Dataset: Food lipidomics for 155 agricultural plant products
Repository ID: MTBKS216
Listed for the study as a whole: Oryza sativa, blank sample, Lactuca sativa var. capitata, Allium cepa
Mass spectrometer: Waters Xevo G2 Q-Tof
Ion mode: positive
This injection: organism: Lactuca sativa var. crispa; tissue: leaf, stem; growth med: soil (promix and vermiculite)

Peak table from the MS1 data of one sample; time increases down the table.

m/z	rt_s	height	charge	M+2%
783.570	578	6.3e2	-	-
899.833	578	5.2e2	-	-
780.568	578	3.8e2	-	-
693.442	578	3.2e2	-	-
690.503	578	1.7e3	-	-
536.440	578	1.1e3	-	-
1006.882	578	9.8e2	-	-
714.481	578	5.6e2	-	-
697.670	578	5.6e2	-	-
171.150	578	4.5e2	-	-
999.913	578	4.4e2	-	-
961.830	578	3.2e2	-	-
871.562	579	9.3e2	-	-
872.581	579	7.4e2	-	-
682.648	579	4.9e2	-	-
997.908	579	3.8e2	-	-
830.705	579	3.6e2	1	-
715.424	579	2.8e2	-	-
1007.902	579	7.4e2	-	-
919.829	579	5.0e2	-	-
923.859	579	3.6e2	-	-
251.191	579	3.4e2	-	-
188.959	579	8.0e2	-	-
898.833	579	7.8e2	-	-
147.933	579	7.6e2	-	-
1006.899	579	6.8e2	-	-
695.465	579	4.9e2	-	-
884.806	579	4.2e2	-	-
859.795	580	4.6e2	-	-
944.865	580	3.4e2	-	-
758.596	580	3.2e2	-	-
391.287	580	1.3e3	-	-
909.853	580	9.7e2	-	-
897.836	580	7.1e2	1	-
1007.866	580	3.9e2	-	-
748.609	580	3.7e2	-	-
429.371	580	3.2e2	-	-
690.510	580	1.3e3	-	-
169.134	580	6.6e2	-	-
1079.033	580	3.8e2	-	-
1109.761	580	3.7e2	-	-
924.868	580	9.6e2	-	-
1025.801	580	4.0e2	-	-
918.847	580	3.8e2	-	-
899.844	581	4.6e2	-	-
884.792	581	4.4e2	-	-
895.541	581	4.4e2	-	-
949.857	581	3.9e2	-	-
139.122	581	2.8e2	-	-
190.958	582	7.0e2	-	-
1109.737	582	5.4e2	-	-
910.856	582	4.3e2	-	-
758.562	582	4.1e2	-	-
880.829	582	3.6e2	-	-
1072.994	582	3.3e2	1	-
923.840	582	1.1e3	-	-
885.834	582	4.6e2	-	-
409.379	582	3.9e2	-	-
911.848	582	3.6e2	-	-
1025.815	583	3.9e2	-	-
1025.848	583	3.2e2	-	-
747.602	583	1.1e3	-	-
1111.749	583	6.7e2	-	-
1008.888	583	6.6e2	-	-
717.436	583	3.4e2	-	-
925.876	583	3.1e2	-	-
1426.406	584	5.8e2	-	-
780.773	584	4.9e2	-	-
1062.875	584	1.2e3	-	-
575.504	584	4.6e2	-	-
719.458	584	3.7e2	-	-
1063.923	585	1.3e3	1	-
1048.908	585	6.7e2	-	-
171.150	585	3.7e2	-	-
1008.912	585	6.5e2	-	-
1047.894	585	5.7e2	-	-
169.131	585	4.9e2	-	-
1112.751	585	4.7e2	1	-
1010.914	585	4.3e2	-	-
1064.888	585	4.3e2	-	-
1026.840	585	4.2e2	-	-
871.575	587	9.8e2	-	-
688.492	587	6.9e2	-	-
715.508	587	5.1e2	-	-
782.568	587	5.1e2	-	-
716.510	587	1.0e3	-	-
1024.940	587	4.6e2	-	-
638.687	587	4.4e2	-	-
445.365	587	4.1e2	-	-
199.168	587	3.7e2	-	-
1104.871	588	4.5e2	-	-
1009.892	588	4.1e2	-	-
1061.910	588	1.4e3	-	-
1023.915	588	5.8e2	-	-
241.203	588	3.8e2	-	-
710.460	588	2.8e2	-	-
695.452	588	6.6e2	-	-
906.842	588	6.2e2	-	-
984.887	588	1.0e3	-	-
780.780	588	3.0e2	-	-
882.821	589	5.9e2	-	-
893.537	589	5.6e2	1	-
1009.904	589	3.3e2	-	-
872.559	589	8.0e2	1	-
984.876	589	5.3e2	-	-
1104.882	589	4.4e2	-	-
445.360	589	3.6e2	-	-
139.122	589	2.8e2	-	-
714.504	589	1.3e3	-	-
1022.851	589	1.3e3	-	-
806.793	589	8.6e2	-	-
716.524	589	6.8e2	-	-
713.480	589	5.0e2	-	-
575.496	589	3.9e2	-	-
909.844	589	2.9e2	-	-
690.498	590	9.2e2	1	-
638.676	590	4.0e2	-	-
714.488	590	1.1e3	-	-
688.496	590	5.9e2	1	-
666.701	590	5.1e2	-	-
536.442	590	4.7e2	-	-
696.458	590	4.4e2	-	-
872.624	590	3.9e2	-	-
1109.730	590	3.5e2	-	-
536.431	590	7.0e2	1	-
147.935	590	7.5e2	-	-
128.107	590	6.7e2	-	-
832.786	590	3.4e2	-	-
688.478	590	3.4e2	-	-
759.573	590	3.2e2	-	-
1012.916	590	2.8e2	-	-
970.878	591	7.9e2	1	38
169.135	591	6.0e2	-	-
338.337	591	4.5e2	-	-
807.795	591	2.9e2	-	-
806.808	591	5.3e2	-	-
666.717	591	3.6e2	-	-
149.018	591	3.0e2	-	-
1540.434	592	1.6e3	-	-
183.151	592	7.3e2	-	-
791.787	592	5.9e2	1	-
893.556	592	3.6e2	-	-
809.811	592	3.4e2	-	-
1541.396	592	9.0e2	-	-
397.384	592	6.0e2	-	-
832.823	592	4.7e2	-	-
1539.438	593	1.3e3	1	-
960.884	593	3.6e2	-	-
392.287	593	3.6e2	-	-
833.804	593	2.8e2	-	-
1506.406	594	1.0e3	1	-
712.499	594	6.1e2	-	-
139.122	594	5.2e2	-	-
1545.426	595	4.5e2	1	-
713.487	595	4.4e2	-	-
859.837	595	3.6e2	-	-
279.154	595	4.7e2	-	-
692.524	595	3.9e2	-	-
959.875	596	1.0e3	-	-
871.561	596	9.7e2	-	-
1428.416	596	3.3e2	-	-
536.436	596	7.9e2	-	-
893.522	596	5.7e2	-	-
190.964	596	3.5e2	-	-
1499.227	597	3.0e2	-	-
859.814	597	1.4e3	-	-
391.280	597	1.2e3	-	-
960.869	597	7.8e2	-	-
984.890	597	5.3e2	-	-
111.090	597	4.8e2	-	-
1507.417	597	4.6e2	-	-
118.084	597	3.5e2	-	-
894.857	597	2.8e2	-	-
171.151	597	5.2e2	-	-
717.453	597	3.1e2	-	-
1505.383	597	9.1e2	-	-
149.023	597	8.1e2	-	-
716.519	597	4.4e2	-	-
425.792	597	3.2e2	-	-
1000.938	597	3.0e2	-	-
871.573	598	1.0e3	-	-
910.838	598	6.2e2	-	-
1540.457	598	5.1e2	-	-
999.913	598	3.3e2	-	-
199.170	598	2.8e2	-	-
714.512	598	9.4e2	-	-
860.816	598	5.5e2	-	-
537.434	598	4.1e2	-	-
673.482	598	3.7e2	-	-
958.882	599	1.3e3	-	-
933.868	599	7.8e2	-	-
1543.401	599	3.6e2	-	-
911.841	599	3.5e2	-	-
129.107	599	3.5e2	-	-
713.479	599	4.0e2	-	-
167.038	599	3.8e2	-	-
125.110	599	3.5e2	-	-
397.380	599	3.4e2	-	-
149.934	599	7.7e2	-	-
536.448	599	4.5e2	-	-
